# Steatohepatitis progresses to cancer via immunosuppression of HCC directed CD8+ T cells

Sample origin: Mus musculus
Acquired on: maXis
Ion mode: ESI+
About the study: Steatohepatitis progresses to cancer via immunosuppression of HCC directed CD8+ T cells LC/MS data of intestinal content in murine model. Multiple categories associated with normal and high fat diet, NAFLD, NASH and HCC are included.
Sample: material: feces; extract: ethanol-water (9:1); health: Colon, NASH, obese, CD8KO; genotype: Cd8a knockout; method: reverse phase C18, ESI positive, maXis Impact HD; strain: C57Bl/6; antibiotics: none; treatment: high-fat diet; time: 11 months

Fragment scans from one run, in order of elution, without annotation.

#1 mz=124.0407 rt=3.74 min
LARGE	124.0408
SMALL	123.0561 123.0933 124.0867

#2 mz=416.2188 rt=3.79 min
LARGE	86.1001 126.0915 154.0865 301.1568 416.2231
SMALL	117.0733 126.1272 127.0966 154.0518 155.0962 166.0859 175.1110 213.1252 227.1388 261.1407 271.1468 273.1461 273.1620 334.2031 347.2202 414.1953 414.2885

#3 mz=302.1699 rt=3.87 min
LARGE	119.0911 128.0621 143.0828 153.9597 168.8202 171.0580 176.0579 176.0836 180.1032 197.1320 211.1467 220.0676 230.1095 234.0943 259.0825 264.1085 271.1589 283.1883 287.0858
SMALL	127.1639 189.0892 262.0958

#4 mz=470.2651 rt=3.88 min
LARGE	345.1807 470.2654
SMALL	83.0884 126.0896 166.0871 180.1026 181.1123 184.0929 212.0844 227.1568 277.2234 285.1630 286.1598 295.2290 303.1714 343.1503 344.1725 346.1956 433.2710 435.2355 468.2473 468.2935

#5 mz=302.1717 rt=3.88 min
LARGE	120.0685 131.0702 133.0353 139.1105 147.0780 152.0796 161.1315 180.0986 183.0830 197.1280 205.0950 212.0719 215.0963 219.1649 221.1569 226.0257 234.0991 239.1338 247.1660 257.1043 257.1442 293.3520

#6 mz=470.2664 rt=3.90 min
LARGE	345.1792 470.2671
SMALL	132.1046 156.0785 166.0842 180.1022 211.1228 212.0972 212.1312 213.1389 269.1292 272.1434 277.2134 285.1644 295.2265 343.1613 344.1728 346.1814 451.2552 467.2514 468.2542 468.3110

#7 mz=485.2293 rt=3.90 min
LARGE	203.0487 345.1458 403.2487 483.2676 485.2347
SMALL	89.0621 100.0226 135.0856 180.0996 181.1026 204.0551 213.1264 243.0775 251.1456 275.1296 277.2027 349.1403 367.2321 385.2364 410.2784 431.3215 483.3182

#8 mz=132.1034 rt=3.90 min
LARGE	86.0986 132.1026
SMALL	77.0420 87.1008 105.0175 113.9636 119.0159 125.9671 129.0220

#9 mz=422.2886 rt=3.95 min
LARGE	353.2467 387.2569 389.2751 420.2686 422.2888
SMALL	145.1006 175.1116 213.1611 307.2110 339.2325 351.2299 352.2457 354.2521 369.2424 371.2517 372.2600 385.2363 402.2565 403.2498 405.2654 413.1481 420.1992

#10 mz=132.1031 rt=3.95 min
LARGE	86.0995 132.1016
SMALL	87.1033 113.9623 122.0238

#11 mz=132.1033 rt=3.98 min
LARGE	86.0985 132.1040
SMALL	87.1009 116.9945 122.0256

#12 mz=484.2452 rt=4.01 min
LARGE	359.1599 360.1611 484.2430
SMALL	107.0898 119.0693 168.1016 180.1045 183.1213 203.0492 228.0982 235.1383 264.1069 269.1308 271.2073 281.1182 289.1473 413.3098 429.2927 481.2506 481.2981 482.2407 482.2749

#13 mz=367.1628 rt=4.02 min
LARGE	270.1106 367.1607
SMALL	151.1242 176.1170 187.1475 193.1008 196.0949 197.1283 221.1270 223.1504 233.1641 248.1327 271.1121 285.1899 303.1813 329.2079 331.1927 340.2161 349.2454 350.2440 365.1544 365.2375

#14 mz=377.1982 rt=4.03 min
LARGE	99.0832 179.1447 250.1073 277.2154 295.2295
SMALL	111.0453 116.0736 121.1056 125.0948 145.1052 151.1144 192.1070 197.1335 209.1271 219.1752 269.1991 278.2149 330.1722 340.2585 343.1658 375.2044 375.3643

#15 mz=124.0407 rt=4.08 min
LARGE	124.0403
SMALL	83.0563

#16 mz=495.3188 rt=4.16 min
LARGE	213.1240
SMALL	108.0153 156.1395 163.0578 184.0735 184.1357 190.0920 213.1586 214.1283 233.1364 304.1606 312.2048 313.2030 337.2521 343.1702 369.1413 380.2566 419.2206 448.1970 481.2007 493.2719 493.3023

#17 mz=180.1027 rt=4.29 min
LARGE	180.1012
SMALL	107.0511 120.0849 121.0658 121.0910 157.0176 162.0889 163.1467

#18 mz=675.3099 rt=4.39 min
LARGE	180.1028 383.1280 470.2690 675.3096
SMALL	137.0598 181.1074 204.0293 213.1252 235.1299 253.1415 303.1698 305.1875 306.1938 324.1091 327.1702 345.1846 384.1324 385.1256 468.2462 471.2683 657.3088 673.2877

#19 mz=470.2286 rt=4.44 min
LARGE	345.1449 470.2300
SMALL	119.0892 145.1060 162.0937 225.1025 226.1164 273.1147 285.1266 317.1530 327.1386 345.0924 346.1482 371.2507 387.2477 429.2609 430.2630 454.2258 467.2648 467.2984 468.2441 468.2758

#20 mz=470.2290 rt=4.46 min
LARGE	345.1454 470.2263
SMALL	138.0590 159.1182 165.0858 268.1134 275.1849 281.1304 317.1534 346.1476 347.1487 351.1873 413.2755 429.2571 433.2229 454.2175 456.2386 467.1743 467.2223 467.2793 468.2753 468.3047

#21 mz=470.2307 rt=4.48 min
LARGE	345.1430 470.2300
SMALL	177.0915 199.1471 227.1671 235.1408 273.1325 309.2058 317.1578 346.1466 347.1543 351.1839 387.2519 413.2785 429.2557 431.2940 433.3318 454.2245 467.2772 468.2480 468.2963 468.3357

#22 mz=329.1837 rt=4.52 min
LARGE	329.1827
SMALL	105.0749 137.0668 141.0058 149.0706 151.1521 176.0712 179.1449 186.1443 187.1468 203.0862 222.1021 227.1142 246.0944 269.2014 275.1583 295.2092 306.2176 311.2944 313.2186 327.1494 327.2263

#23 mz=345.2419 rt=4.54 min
LARGE	161.1314 180.1019 256.0482 327.2349
SMALL	135.0876 135.1221 147.1163 164.9823 165.0880 207.1371 220.0293 238.0349 253.1957 254.1952 291.1348 291.2113 301.1537 309.2138 323.1363 324.1404 325.1300 343.1583

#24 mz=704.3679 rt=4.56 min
LARGE	704.3661
SMALL	180.1066 182.0937 202.0806 324.1664 329.1814 343.1725 382.1782 395.1664 412.2003 437.1736 438.1801 454.1959 455.2073 456.2041 507.2592 508.2626 509.2881 579.2770 580.2858 581.2971 702.3495

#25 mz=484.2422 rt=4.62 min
LARGE	359.1624 360.1656 369.2413 484.2418
SMALL	152.0706 166.0846 180.1020 271.1459 299.1939 303.1655 331.1637 333.2224 351.2326 353.2425 370.2441 449.3223 463.3001 481.2570 481.3279 482.2301 482.2841 482.3248

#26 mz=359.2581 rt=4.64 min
LARGE	159.1194 341.2449 357.1881 359.2559
SMALL	81.0738 119.0897 131.0863 145.1041 147.1194 149.1360 173.0981 185.1316 213.1273 245.1433 312.1862 313.1838 316.0710 323.2294 324.1882 339.1600 341.1812 357.2745

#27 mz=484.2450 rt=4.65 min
LARGE	359.1595 482.2256 484.2448
SMALL	86.1010 137.0594 152.0718 169.1010 180.1068 185.1340 271.1402 331.1651 341.1440 353.2479 360.1716 369.2408 370.2428 445.2491 464.2795 481.2415 481.2721 481.3281 482.2878

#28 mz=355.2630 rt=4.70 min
LARGE	133.1005 335.2705 353.2543 355.2620
SMALL	81.0725 109.1064 123.1243 126.0914 130.0723 135.1205 183.1479 185.1315 202.2191 237.1619 250.1183 252.1891 255.2104 279.1850 294.2397 296.2481 317.2093 353.2059

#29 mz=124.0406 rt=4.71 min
LARGE	124.0403
SMALL	80.0487

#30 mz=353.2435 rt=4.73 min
LARGE	145.0984 157.1024 247.1693 351.2170 353.2462
SMALL	121.1004 132.0754 146.0594 167.0850 180.1062 208.1242 227.2027 253.1591 273.1835 288.0925 289.2274 297.1332 299.1644 303.7206 303.9331 336.2248 337.2377

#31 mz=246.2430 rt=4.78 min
LARGE	246.2458
SMALL	81.0735 88.0771 145.0963 146.1073 147.1117 161.1316 162.1371 166.0738 173.0847 196.0997 199.1465 212.1308 217.0572 217.1197 219.8204 224.1268 226.1225 227.1125 227.1837 228.2375 236.1371

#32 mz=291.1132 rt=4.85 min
LARGE	289.0963 291.1122
SMALL	131.0891 156.0840 183.0208 197.0700 209.0464 213.0932 215.1569 220.0788 233.0861 243.0965 245.1139 250.0860 262.1145 271.0874 272.0719 289.1526 289.2136

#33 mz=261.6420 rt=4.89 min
LARGE	214.1147 223.1170 241.1283 250.1341
SMALL	84.9004 93.0715 116.0638 141.0737 171.0757 182.0816 193.1278 201.0555 203.0834 205.1070 215.2204 217.0706 230.1449 231.1161 232.1230 233.0918 245.2306 255.1775

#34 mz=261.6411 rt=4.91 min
LARGE	141.0411 193.0335 195.0866 214.1056 223.1147 232.1232 240.1202 241.1281 250.1361
SMALL	121.0657 163.1150 165.0756 182.0966 185.0810 197.1343 209.0973 219.1308 223.0709 227.1342 242.0483 243.0737 259.1432

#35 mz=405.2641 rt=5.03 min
LARGE	333.2215 351.2318 353.2512 369.2392 371.2584 387.2541 388.2572 403.2510 405.2617
SMALL	147.1160 159.1187 185.1364 193.1186 245.1573 263.1762 305.2268 341.2471 352.2364 370.2438 372.2623 389.2731 390.2673

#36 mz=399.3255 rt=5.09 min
LARGE	119.0884 145.1029 159.1197 254.2002 381.3156 399.3199
SMALL	95.0874 115.0635 177.1632 181.1030 184.1160 225.1622 272.1187 313.2532 327.2365 339.2691 343.2193 354.2202 369.6566 382.3076 397.1795 397.2352

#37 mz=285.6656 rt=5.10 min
LARGE	206.1139 215.1220 224.1241 233.1312 242.1353 251.1373 260.1434 263.1497 272.1566 274.1540
SMALL	95.0885 137.0513 159.1215 187.0907 191.1019 212.1339 242.2196 245.1400 252.1430 254.1465 261.1517 283.1618

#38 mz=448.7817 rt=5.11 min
LARGE	147.1221 355.2632 356.2772 373.2718 401.2605 410.2611 419.2579 419.7643 429.2292 430.2174 446.2579 446.3128 447.2635
SMALL	123.1189 149.1347 173.1291 201.1680 345.1767 353.2418 409.7591 411.2267 429.7396

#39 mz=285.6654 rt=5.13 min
LARGE	224.1258 233.1326 242.1382 251.1417 260.1479 272.1567
SMALL	98.0004 157.1045 187.1485 200.1146 202.1061 203.0613 205.0991 206.1151 215.1200 234.1397 252.1422 254.1442 260.0929 263.1480 269.1057 271.1185

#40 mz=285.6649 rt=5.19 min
LARGE	215.1222 224.1266 233.1300 242.1361 251.1420 260.1466 272.1549
SMALL	74.9767 164.0789 179.0922 185.0853 203.0661 206.1133 225.1302 236.1382 245.1395 261.1459 262.1461 263.1505 271.1216 274.1533 283.1591

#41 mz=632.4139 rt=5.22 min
LARGE	355.2634 356.2681 373.2744 374.2753 411.2202 429.2347 447.2395 448.2412 465.2516 466.2550 632.4085
SMALL	107.0866 159.1189 180.1027 199.1509 315.1980 399.2257 483.2671 623.4225 623.9122 629.3994 630.4053

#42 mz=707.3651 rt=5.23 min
LARGE	343.1652 344.1722 593.3337 594.3357
SMALL	164.0706 243.1484 271.1458 285.1597 290.1021 292.1197 303.1706 345.1771 373.2697 415.1850 417.1986 468.2499 469.2540 580.2728 591.3181 592.3277 595.3464 705.3501

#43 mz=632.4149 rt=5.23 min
LARGE	355.2632 373.2744 429.2343 445.2242 447.2407 465.2516 632.4135
SMALL	269.1885 315.1662 315.1981 337.2470 356.2690 374.2751 411.2224 430.2335 448.2415 463.2444 466.2587 481.2482 605.8900 623.3947 630.3932

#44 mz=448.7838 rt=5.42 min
LARGE	161.1343 355.2668 411.2225 428.2721 429.2345 436.2612 436.7665 437.2740 437.7779 446.2823 446.7812 447.2399
SMALL	145.0991 171.1164 356.2643 410.2503 410.7545 411.2999 419.2560 430.2365 445.2302 446.2195

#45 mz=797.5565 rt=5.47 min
LARGE	353.2479 371.2591 372.2600 389.2686
SMALL	159.1184 197.1321 239.1790 243.1398 245.1553 252.1861 253.1949 311.2049 335.2370 354.2503 355.2627 373.2740 374.2768 390.2751 391.2801 392.2894 407.2811 797.5632

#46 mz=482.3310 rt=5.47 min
LARGE	337.2515 428.3024 446.3062 464.3163 482.3281
SMALL	175.1101 199.1493 228.1545 256.1613 279.2295 319.2433 371.2608 429.2982 447.3343 463.3078 464.2757 465.2524 465.3199 479.2855 479.7929 480.2453 480.3138

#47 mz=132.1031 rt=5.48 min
LARGE	86.0993 132.1027
SMALL	87.1029 109.0321 122.0222

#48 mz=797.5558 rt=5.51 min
LARGE	353.2477 371.2591 372.2588 389.2682
SMALL	159.1161 245.1531 271.1669 299.1992 317.2261 335.2382 354.2490 355.2636 356.2664 369.2471 373.2741 387.2559 388.2547 390.2732 391.2851 393.2181 407.2796 429.2729

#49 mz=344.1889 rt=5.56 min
LARGE	222.1889 239.1467 344.1869
SMALL	94.0344 122.0285 133.1031 135.1189 155.1415 161.1317 223.1684 224.1734 240.1490 240.1959 255.1461 258.1484 280.1705 284.1681 297.1320 326.1793 327.1672 328.1634 329.1575

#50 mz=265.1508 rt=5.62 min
LARGE	215.1156 223.1192 224.1275 232.1215 233.1293 241.1300 242.1371
SMALL	85.0692 92.0886 133.0236 143.0853 157.0977 166.0799 185.0487 214.1144 216.0405 225.1263 245.1406 251.1405 253.1416 254.1443 262.8471

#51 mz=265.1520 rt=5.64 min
LARGE	223.1173 224.1227 232.1230 233.1292 241.1286 242.1367 251.1410 254.1437 260.1471 263.1501
SMALL	123.0480 193.0905 197.1111 206.1197 214.1035 214.1183 215.1176 217.0577 223.9904 250.1336 253.1355 255.1537

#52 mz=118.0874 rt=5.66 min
LARGE	118.0877
SMALL	117.0709 117.8787 118.0662

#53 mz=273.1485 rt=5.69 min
LARGE	203.0839 213.0924 223.1024 224.1293 231.1074 232.1212 235.1161 241.1228 242.1375 244.1212 245.1366 249.1219 252.1429 254.1127 254.1401 255.1641 260.1330 261.1510 262.1439 263.1488 271.1520 273.1482

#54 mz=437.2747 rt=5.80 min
LARGE	355.2632
SMALL	131.0853 144.1090 161.1344 173.1417 199.1470 202.1626 207.1314 213.1137 353.1941 357.2709 373.2696 393.2141 401.2445 407.1700 408.2496 409.1821 409.2271 411.2183 427.1916 428.1968 435.2861

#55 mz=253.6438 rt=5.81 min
LARGE	107.0885 206.1141 224.1283 235.1200 236.1322 242.1374 244.1258
SMALL	120.9661 156.0928 165.0277 165.0751 191.0731 200.1110 205.0977 209.1518 215.0572 225.1620 232.1134 233.1262 236.1771 240.8748 251.1422

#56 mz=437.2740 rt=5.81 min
LARGE	355.2653 356.2662 409.1797 427.2121 437.2729
SMALL	145.0988 187.1487 199.1498 213.1634 227.1360 233.9942 339.2274 373.2731 400.2452 407.1667 409.2377 410.1829 410.2448 411.2242 429.2291 435.2549 435.2814

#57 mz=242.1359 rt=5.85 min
LARGE	224.1225 233.1299 242.1334
SMALL	91.0581 110.0739 150.0629 157.9791 167.0426 170.0791 183.1201 186.1388 193.0365 194.0963 200.1550 203.1077 205.2342 206.1136 211.1532 215.1227 224.2550 232.1194 233.0892

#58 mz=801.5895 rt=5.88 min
LARGE	355.2633 373.2746
SMALL	147.1198 159.1171 199.1474 213.1642 245.1554 247.1679 254.2037 261.1873 273.1851 319.2403 337.2515 356.2681 357.2718 374.2764 391.2839 392.2859 409.2966 801.5901

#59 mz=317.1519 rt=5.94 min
LARGE	180.1029 240.0530
SMALL	124.0776 138.0897 143.0699 150.0251 151.1080 168.0342 180.0683 181.1015 184.1318 202.1260 204.0330 214.0766 218.0478 222.0443 224.0668 255.2109 273.2184 278.1504 303.1628 304.1752

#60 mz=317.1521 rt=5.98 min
LARGE	180.1019 240.0568 303.1769
SMALL	96.0950 120.0849 124.0831 135.1166 138.0974 146.9909 181.1014 200.0550 205.0379 222.0440 227.1544 242.0656 258.0636 259.2466 292.1230 298.2672 315.1855 315.2328 317.1526
